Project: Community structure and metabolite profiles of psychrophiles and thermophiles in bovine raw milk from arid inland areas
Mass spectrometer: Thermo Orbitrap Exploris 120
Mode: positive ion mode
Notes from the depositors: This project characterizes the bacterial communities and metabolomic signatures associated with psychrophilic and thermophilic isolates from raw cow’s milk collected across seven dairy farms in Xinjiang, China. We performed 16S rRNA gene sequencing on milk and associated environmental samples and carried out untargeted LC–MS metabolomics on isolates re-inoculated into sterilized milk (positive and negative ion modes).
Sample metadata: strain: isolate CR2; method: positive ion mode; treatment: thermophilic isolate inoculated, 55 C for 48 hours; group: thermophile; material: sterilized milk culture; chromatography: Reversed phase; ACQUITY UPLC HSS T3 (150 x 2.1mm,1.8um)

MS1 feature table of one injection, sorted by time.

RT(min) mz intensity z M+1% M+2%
7.07 541.4517 3.1e5 - - -
7.07 308.2589 2.4e5 - - -
7.07 262.1806 2.3e5 - - -
7.07 972.1984 2.3e5 2 115 -
7.07 776.4526 2.2e5 - - -
7.07 840.6060 2.2e5 - - -
7.07 380.2227 1.7e5 - - -
7.07 886.5109 1.6e5 - - -
7.07 239.1492 1.6e5 - - -
7.07 815.7000 1.5e5 - - -
7.07 235.1695 1.5e5 - - -
7.08 130.5334 2.2e5 - - -
7.08 124.0929 1.7e5 - - -
7.08 481.3148 4.6e5 - - -
7.08 527.3991 2.0e5 - - -
7.08 575.4128 1.6e5 - - -
7.09 444.3000 3.9e5 - - -
7.09 394.3170 3.9e5 - - -
7.09 298.3109 3.7e5 - - -
7.09 139.9880 2.9e5 - - -
7.09 473.3455 2.0e5 - - -
7.09 783.8095 1.9e5 - - -
7.09 137.9876 1.9e5 - - -
7.09 400.2757 1.9e5 - - -
7.09 254.2482 1.9e5 - - -
7.09 972.4460 1.8e5 - - -
7.09 370.4050 1.7e5 - - -
7.09 813.5741 1.7e5 - - -
7.09 541.3718 4.0e5 - - -
7.09 599.4017 3.6e5 - - -
7.09 287.2222 1.8e5 - - -
7.09 180.9900 1.8e5 - - -
7.09 763.1779 1.4e5 - - -
7.10 408.2168 3.1e5 - - -
7.10 501.3781 2.7e5 - - -
7.10 138.9955 1.7e5 - - -
7.10 853.5982 4.9e5 - - -
7.10 388.3579 2.4e5 - - -
7.10 425.1985 2.3e5 - - -
7.10 226.1805 2.2e5 - - -
7.10 840.0075 2.1e5 - - -
7.10 935.5913 1.9e5 - - -
7.10 610.3615 1.9e5 - - -
7.11 383.2221 5.2e5 - - -
7.11 701.4601 3.1e5 - - -
7.11 848.8027 2.6e5 - - -
7.11 780.9736 2.4e5 - - -
7.11 525.5360 2.1e5 - - -
7.11 531.3884 1.8e5 - - -
7.11 411.2176 1.8e5 - - -
7.11 706.0187 1.6e5 - - -
7.11 709.5561 1.3e5 - - -
7.11 200.2012 4.8e5 - - -
7.11 844.8046 2.0e5 - - -
7.11 714.5081 1.9e5 - - -
7.11 542.1224 1.8e5 - - -
7.12 782.9544 2.8e5 - - -
7.12 971.4576 2.3e5 - - -
7.12 496.4217 1.6e5 - - -
7.12 814.5733 1.5e5 - - -
7.12 207.0179 1.3e5 - - -
7.13 776.5736 2.0e5 - - -
7.13 397.4240 1.7e5 - - -
7.13 242.2484 1.7e5 - - -
7.13 294.2796 1.6e5 - - -
7.13 256.2277 1.3e5 - - -
7.13 693.4787 4.5e5 - - -
7.13 859.6166 3.1e5 - - -
7.13 858.4243 2.7e5 - - -
7.13 860.6083 2.5e5 - - -
7.13 851.5147 2.3e5 - - -
7.13 608.2399 2.1e5 - - -
7.13 828.4069 2.0e5 - - -
7.13 391.2848 2.0e5 - - -
7.13 859.2222 1.9e5 - - -
7.13 830.4269 1.8e5 - - -
7.13 885.4629 1.8e5 - - -
7.13 600.4069 1.6e5 - - -
7.13 778.1577 1.5e5 - - -
7.14 614.1438 5.4e5 - - -
7.14 582.4739 5.0e5 1 49 -
7.14 615.1814 3.6e5 - - -
7.14 375.2688 3.1e5 - - -
7.14 515.3359 2.6e5 - - -
7.14 859.8180 2.1e5 - - -
7.14 406.3301 1.8e5 - - -
7.14 429.0896 1.7e5 - - -
7.14 683.3947 1.6e5 - - -
7.14 396.3713 1.6e5 - - -
7.14 438.3796 1.4e5 - - -
7.14 111.5217 2.1e5 - - -
7.14 114.0663 1.4e5 - - -
7.15 723.3879 2.5e5 - - -
7.15 254.2119 2.3e5 - - -
7.15 392.2719 2.2e5 - - -
7.15 385.3325 1.8e5 - - -
7.15 620.0996 1.7e5 - - -
7.15 568.4281 2.6e5 - - -
7.15 427.2120 2.2e5 - - -
7.15 859.0281 1.8e5 - - -
7.16 844.0127 3.1e5 - - -
7.16 393.2787 2.2e5 - - -
7.16 370.4052 1.7e5 - - -
7.16 621.0980 1.3e5 - - -
7.16 843.4122 3.5e5 - - -
7.16 619.0989 3.2e5 - - -
7.16 937.5531 2.7e5 - - -
7.16 676.4996 2.0e5 - - -
7.16 743.1953 1.7e5 - - -
7.16 815.4324 1.6e5 - - -
7.16 305.6506 1.6e5 - - -
7.16 514.3323 5.2e5 - - -
7.16 368.4257 4.6e5 - - -
7.16 424.4520 3.7e5 - - -
7.16 694.4820 2.7e5 - - -
7.16 778.3592 2.7e5 - - -
7.16 359.2411 2.3e5 - - -
7.16 813.5687 1.5e5 - - -
7.17 226.1804 1.7e5 - - -
7.17 847.2185 4.8e5 - - -
7.17 537.3767 3.9e5 - - -
7.17 798.5686 3.6e5 - - -
7.17 817.5815 3.1e5 - - -
7.17 848.7996 3.1e5 - - -
7.17 861.8307 2.7e5 - - -
7.17 763.2194 2.5e5 - - -
7.17 458.3845 2.4e5 - - -
7.17 113.0169 2.3e5 - - -
7.17 693.4469 2.3e5 - - -
7.17 839.2139 2.1e5 - - -
7.17 513.5358 2.1e5 - - -
7.17 628.5002 2.0e5 - - -
7.17 591.2612 2.0e5 - - -
7.17 840.9990 2.0e5 - - -
7.18 862.2317 3.1e5 - - -
7.18 640.2149 2.6e5 - - -
7.18 973.9356 2.2e5 - - -
7.18 393.2073 2.2e5 - - -
7.18 130.5333 2.1e5 - - -
7.18 844.2116 1.8e5 - - -
7.18 672.4680 1.5e5 - - -
7.18 284.3317 1.5e5 - - -
7.18 862.6255 4.1e5 - - -
7.18 781.5623 3.6e5 - - -
7.18 864.4156 3.2e5 - - -
7.18 816.5876 2.3e5 - - -
7.18 411.2176 2.2e5 - - -
7.18 782.3575 1.7e5 - - -
7.18 753.4217 1.7e5 - - -
7.18 782.8208 1.6e5 - - -
7.19 798.3194 2.6e5 - - -
7.19 342.4011 1.5e5 - - -
7.19 719.4622 2.7e5 - - -
7.19 935.5906 2.2e5 - - -
7.19 864.6161 2.2e5 - - -
7.19 832.2424 1.6e5 - - -
7.20 561.1303 5.2e5 1 43 -
7.20 850.8231 4.7e5 - - -
7.20 849.2015 4.5e5 - - -
7.20 840.2079 3.7e5 - - -
7.20 678.5307 3.3e5 - - -
7.20 123.0918 2.3e5 - - -
7.20 658.5106 2.2e5 - - -
7.20 242.2482 2.1e5 - - -
7.20 230.1403 2.0e5 - - -
7.20 972.6977 4.6e5 - - -
7.20 863.4229 3.5e5 - - -
7.20 859.6167 3.2e5 - - -
7.20 843.8130 2.9e5 - - -
7.20 584.4737 2.9e5 - - -
7.20 722.5243 2.8e5 - - -
7.20 195.1229 2.7e5 - - -
7.20 879.5154 2.3e5 - - -
7.20 905.5704 1.8e5 - - -
7.21 850.2220 3.8e5 - - -
7.21 782.9544 2.8e5 - - -
7.21 777.5706 2.3e5 - - -
7.21 851.5141 2.1e5 - - -
7.21 862.4297 1.9e5 - - -
7.21 814.6893 1.5e5 - - -
7.21 122.0965 1.5e5 - - -
7.21 111.1169 5.3e5 - - -
7.21 853.7986 3.8e5 - - -
7.21 797.5824 2.2e5 - - -
7.21 840.4065 2.1e5 - - -
7.21 782.1643 1.9e5 - - -
7.21 327.3820 1.9e5 - - -
7.21 396.3712 1.4e5 - - -
7.22 776.5734 2.7e5 - - -
7.22 865.0056 2.3e5 - - -
7.22 700.4980 2.0e5 - - -
7.22 851.0165 4.8e5 - - -
7.22 847.0173 4.6e5 - - -
7.22 783.8094 3.1e5 - - -
7.22 457.3507 2.5e5 - - -
7.22 971.2070 2.3e5 - - -
7.22 828.9873 2.3e5 - - -
7.22 294.2795 2.2e5 - - -
7.22 935.5915 2.1e5 - - -
7.22 693.5251 2.0e5 - - -
